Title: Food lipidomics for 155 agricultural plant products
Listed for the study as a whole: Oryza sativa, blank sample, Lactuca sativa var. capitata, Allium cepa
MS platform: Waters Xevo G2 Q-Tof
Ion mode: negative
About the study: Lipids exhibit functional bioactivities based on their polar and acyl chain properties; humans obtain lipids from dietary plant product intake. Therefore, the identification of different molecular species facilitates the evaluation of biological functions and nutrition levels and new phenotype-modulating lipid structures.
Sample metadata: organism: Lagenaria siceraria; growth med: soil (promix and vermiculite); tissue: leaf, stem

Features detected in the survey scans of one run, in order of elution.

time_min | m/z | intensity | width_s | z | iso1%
9.04 | 101.934 | 2.9e2 | 2 | - | -
9.04 | 106.041 | 3.0e2 | 2 | - | -
9.04 | 136.053 | 2.8e2 | 2 | - | -
9.05 | 127.053 | 2.3e2 | 2 | - | -
9.05 | 157.930 | 2.4e2 | 1 | - | -
9.05 | 134.037 | 2.3e2 | 5 | - | -
9.05 | 757.453 | 2.1e2 | 1 | - | -
9.06 | 199.806 | 5.5e2 | 2 | - | -
9.06 | 124.053 | 2.1e2 | 2 | - | -
9.06 | 691.441 | 4.5e2 | 3 | - | -
9.06 | 322.719 | 3.0e2 | 2 | - | -
9.07 | 299.201 | 6.8e2 | 3 | - | -
9.07 | 148.052 | 3.3e2 | 1 | - | -
9.08 | 756.446 | 2.2e2 | 3 | - | -
9.08 | 219.845 | 3.3e2 | 3 | - | -
9.08 | 122.037 | 2.0e2 | 2 | - | -
9.08 | 734.466 | 2.6e2 | 2 | - | -
9.09 | 937.523 | 4.4e2 | 3 | - | -
9.09 | 729.427 | 3.1e2 | 2 | - | -
9.10 | 144.882 | 4.9e2 | 6 | - | -
9.10 | 123.060 | 2.8e2 | 2 | - | -
9.10 | 127.057 | 2.1e2 | 2 | - | -
9.10 | 670.461 | 5.8e2 | 5 | - | -
9.10 | 146.968 | 4.0e2 | 1 | - | -
9.10 | 319.225 | 2.4e2 | 2 | - | -
9.10 | 162.841 | 2.3e2 | 1 | - | -
9.11 | 318.712 | 3.1e2 | 2 | - | -
9.11 | 139.008 | 2.7e2 | 3 | - | -
9.11 | 320.719 | 4.1e2 | 4 | - | -
9.11 | 221.842 | 3.5e2 | 5 | - | -
9.11 | 673.471 | 3.3e2 | 1 | - | -
9.11 | 219.848 | 2.7e2 | 4 | - | -
9.11 | 697.479 | 4.1e2 | 4 | - | -
9.11 | 124.053 | 2.0e2 | 2 | - | -
9.12 | 732.452 | 3.4e2 | 5 | - | -
9.12 | 696.468 | 2.9e2 | 2 | - | -
9.12 | 127.050 | 2.6e2 | 3 | - | -
9.12 | 937.539 | 4.5e2 | 2 | - | -
9.12 | 146.964 | 3.1e2 | 2 | - | -
9.12 | 243.899 | 2.3e2 | 4 | - | -
9.12 | 123.055 | 2.1e2 | 3 | - | -
9.13 | 691.437 | 5.0e2 | 4 | 1 | 35
9.13 | 137.015 | 3.0e2 | 1 | - | -
9.13 | 699.500 | 2.1e2 | 1 | - | -
9.13 | 134.033 | 2.4e2 | 3 | - | -
9.14 | 938.547 | 3.4e2 | 3 | - | -
9.15 | 693.446 | 7.3e2 | 2 | 1 | 66
9.15 | 320.716 | 3.5e2 | 5 | - | -
9.16 | 670.449 | 5.4e2 | 3 | - | -
9.16 | 938.534 | 4.9e2 | 8 | - | -
9.16 | 136.050 | 3.3e2 | 3 | - | -
9.17 | 672.473 | 3.8e2 | 4 | - | -
9.17 | 257.821 | 3.6e2 | 2 | - | -
9.17 | 324.719 | 2.6e2 | 2 | - | -
9.17 | 187.943 | 2.5e2 | 2 | - | -
9.18 | 954.525 | 1.9e2 | 2 | - | -
9.18 | 937.546 | 4.7e2 | 2 | - | -
9.18 | 219.846 | 2.9e2 | 5 | - | -
9.19 | 121.041 | 3.8e2 | 1 | - | -
9.19 | 691.435 | 3.6e2 | 4 | - | -
9.19 | 134.037 | 2.3e2 | 2 | - | -
9.19 | 696.481 | 1.9e2 | 3 | - | -
9.20 | 697.488 | 3.0e2 | 3 | - | -
9.21 | 221.846 | 3.1e2 | 2 | - | -
9.21 | 124.050 | 2.3e2 | 3 | - | -
9.22 | 142.881 | 2.6e2 | 5 | - | -
9.22 | 299.203 | 6.6e2 | 2 | - | -
9.22 | 732.454 | 3.9e2 | 3 | - | -
9.23 | 754.424 | 2.3e2 | 2 | - | -
9.23 | 195.811 | 6.4e2 | 5 | - | -
9.23 | 670.456 | 5.3e2 | 5 | - | -
9.23 | 257.822 | 3.3e2 | 2 | - | -
9.23 | 142.885 | 2.6e2 | 3 | - | -
9.23 | 485.291 | 2.1e2 | 2 | - | -
9.23 | 672.470 | 4.9e2 | 5 | - | -
9.24 | 187.940 | 2.3e2 | 1 | - | -
9.25 | 255.822 | 2.4e2 | 2 | - | -
9.25 | 673.482 | 2.1e2 | 2 | - | -
9.25 | 938.540 | 4.6e2 | 3 | - | -
9.25 | 243.957 | 2.0e2 | 2 | - | -
9.26 | 691.444 | 4.2e2 | 2 | - | -
9.26 | 199.808 | 3.9e2 | 2 | - | -
9.26 | 123.058 | 3.8e2 | 2 | - | -
9.26 | 756.443 | 3.2e2 | 4 | - | -
9.26 | 127.051 | 1.9e2 | 3 | - | -
9.27 | 951.510 | 2.9e2 | 2 | - | -
9.27 | 692.437 | 3.3e2 | 2 | - | -
9.27 | 732.444 | 2.6e2 | 2 | - | -
9.28 | 144.880 | 5.3e2 | 2 | - | -
9.28 | 485.286 | 3.3e2 | 3 | - | -
9.28 | 322.720 | 2.3e2 | 2 | - | -
9.28 | 136.053 | 2.1e2 | 2 | - | -
9.28 | 148.054 | 2.0e2 | 2 | - | -
9.28 | 146.967 | 2.9e2 | 6 | - | -
9.28 | 146.880 | 2.7e2 | 1 | - | -
9.28 | 121.039 | 3.3e2 | 2 | - | -
9.29 | 976.820 | 5.2e2 | 2 | - | -
9.29 | 754.438 | 2.9e2 | 2 | - | -
9.30 | 671.465 | 6.9e2 | 7 | - | -
9.30 | 197.809 | 5.7e2 | 4 | - | -
9.30 | 142.882 | 4.0e2 | 2 | - | -
9.30 | 106.039 | 4.0e2 | 1 | - | -
9.31 | 300.205 | 4.5e2 | 1 | - | -
9.31 | 691.446 | 4.9e2 | 3 | - | -
9.31 | 120.063 | 2.1e2 | 2 | - | -
9.32 | 101.934 | 2.1e2 | 1 | - | -
9.33 | 696.475 | 3.4e2 | 4 | - | -
9.33 | 195.808 | 6.3e2 | 3 | - | -
9.33 | 159.979 | 2.1e2 | 2 | - | -
9.34 | 197.806 | 6.2e2 | 3 | - | -
9.34 | 134.036 | 2.0e2 | 3 | - | -
9.34 | 120.056 | 2.7e2 | 1 | - | -
9.35 | 187.944 | 2.5e2 | 3 | - | -
9.35 | 106.041 | 2.5e2 | 1 | - | -
9.35 | 221.843 | 2.2e2 | 3 | - | -
9.35 | 756.458 | 3.4e2 | 1 | - | -
9.36 | 952.518 | 2.3e2 | 3 | - | -
9.36 | 219.848 | 3.4e2 | 2 | - | -
9.36 | 938.540 | 3.3e2 | 5 | - | -
9.36 | 694.448 | 3.3e2 | 3 | - | -
9.36 | 159.974 | 2.0e2 | 3 | - | -
9.37 | 123.055 | 2.3e2 | 3 | - | -
9.37 | 136.053 | 2.3e2 | 2 | - | -
9.37 | 182.858 | 1.9e2 | 1 | - | -
9.38 | 975.818 | 4.7e2 | 3 | 1 | 83
9.38 | 127.051 | 2.1e2 | 4 | - | -
9.38 | 195.812 | 6.1e2 | 5 | - | -
9.38 | 180.862 | 1.9e2 | 2 | - | -
9.38 | 197.810 | 7.4e2 | 4 | - | -
9.39 | 322.716 | 3.7e2 | 2 | - | -
9.39 | 243.895 | 4.3e2 | 2 | - | -
9.39 | 697.477 | 4.0e2 | 1 | - | -
9.39 | 754.430 | 3.8e2 | 1 | - | -
9.39 | 939.546 | 3.2e2 | 2 | - | -
9.40 | 219.844 | 3.4e2 | 3 | - | -
9.40 | 951.508 | 3.3e2 | 1 | - | -
9.40 | 142.882 | 2.6e2 | 6 | - | -
9.40 | 952.526 | 4.0e2 | 4 | - | -
9.40 | 672.465 | 3.8e2 | 2 | - | -
9.41 | 695.467 | 5.7e2 | 8 | 1 | 47
9.41 | 693.446 | 5.5e2 | 6 | - | -
9.41 | 937.529 | 7.2e2 | 5 | 1 | 67
9.41 | 187.943 | 3.1e2 | 2 | - | -
9.41 | 692.442 | 2.2e2 | 2 | - | -
9.42 | 199.807 | 2.7e2 | 4 | - | -
9.42 | 102.934 | 3.2e2 | 1 | - | -
9.43 | 619.639 | 5.7e2 | 4 | - | -
9.43 | 974.805 | 4.1e2 | 1 | - | -
9.43 | 221.845 | 3.3e2 | 2 | - | -
9.43 | 257.824 | 2.7e2 | 3 | - | -
9.43 | 734.463 | 2.4e2 | 7 | - | -
9.43 | 195.810 | 5.5e2 | 9 | - | -
9.43 | 255.823 | 2.4e2 | 2 | - | -
9.44 | 219.838 | 5.5e2 | 2 | - | -
9.44 | 673.482 | 3.4e2 | 3 | - | -
9.44 | 144.882 | 4.4e2 | 2 | - | -
9.44 | 137.012 | 2.2e2 | 3 | - | -
9.45 | 691.441 | 4.9e2 | 7 | - | -
9.45 | 120.058 | 3.8e2 | 2 | - | -
9.45 | 699.497 | 3.5e2 | 2 | - | -
9.45 | 620.645 | 2.8e2 | 4 | - | -
9.45 | 729.422 | 2.2e2 | 2 | - | -
9.45 | 137.037 | 1.9e2 | 3 | - | -
9.46 | 693.458 | 6.5e2 | 5 | 1 | 39
9.46 | 670.458 | 5.3e2 | 3 | - | -
9.46 | 127.052 | 2.0e2 | 2 | - | -
9.47 | 952.530 | 2.7e2 | 2 | - | -
9.47 | 219.846 | 6.2e2 | 3 | - | -
9.47 | 187.941 | 2.2e2 | 1 | - | -
9.49 | 754.436 | 5.0e2 | 2 | - | -
9.49 | 144.880 | 4.7e2 | 2 | - | -
9.49 | 197.809 | 6.7e2 | 7 | - | -
9.49 | 199.811 | 2.8e2 | 3 | - | -
9.49 | 124.051 | 1.9e2 | 4 | - | -
9.50 | 951.499 | 3.1e2 | 1 | - | -
9.50 | 221.838 | 2.1e2 | 2 | - | -
9.50 | 134.035 | 2.1e2 | 3 | - | -
9.51 | 195.813 | 4.4e2 | 3 | - | -
9.51 | 146.965 | 3.1e2 | 4 | - | -
9.52 | 320.715 | 3.6e2 | 6 | - | -
9.53 | 123.057 | 2.2e2 | 2 | - | -
9.53 | 300.200 | 3.4e2 | 2 | - | -
9.53 | 257.823 | 3.3e2 | 3 | - | -
9.53 | 101.935 | 2.6e2 | 2 | - | -
9.54 | 951.519 | 5.0e2 | 4 | 1 | 65
9.54 | 737.470 | 2.2e2 | 3 | - | -
9.55 | 939.533 | 2.4e2 | 2 | - | -
9.55 | 734.456 | 2.9e2 | 3 | - | -
9.56 | 134.037 | 2.6e2 | 2 | - | -
9.56 | 106.043 | 2.4e2 | 4 | - | -
9.56 | 324.710 | 2.0e2 | 2 | - | -
9.56 | 938.534 | 4.4e2 | 3 | - | -
9.56 | 144.883 | 3.2e2 | 2 | - | -
9.56 | 146.967 | 3.1e2 | 2 | - | -
9.56 | 148.056 | 2.0e2 | 3 | - | -
9.56 | 174.865 | 1.9e2 | 2 | - | -
9.57 | 112.999 | 2.8e2 | 3 | - | -
9.58 | 671.458 | 7.2e2 | 3 | - | -
9.58 | 187.942 | 2.9e2 | 2 | - | -
9.58 | 754.419 | 2.8e2 | 2 | - | -
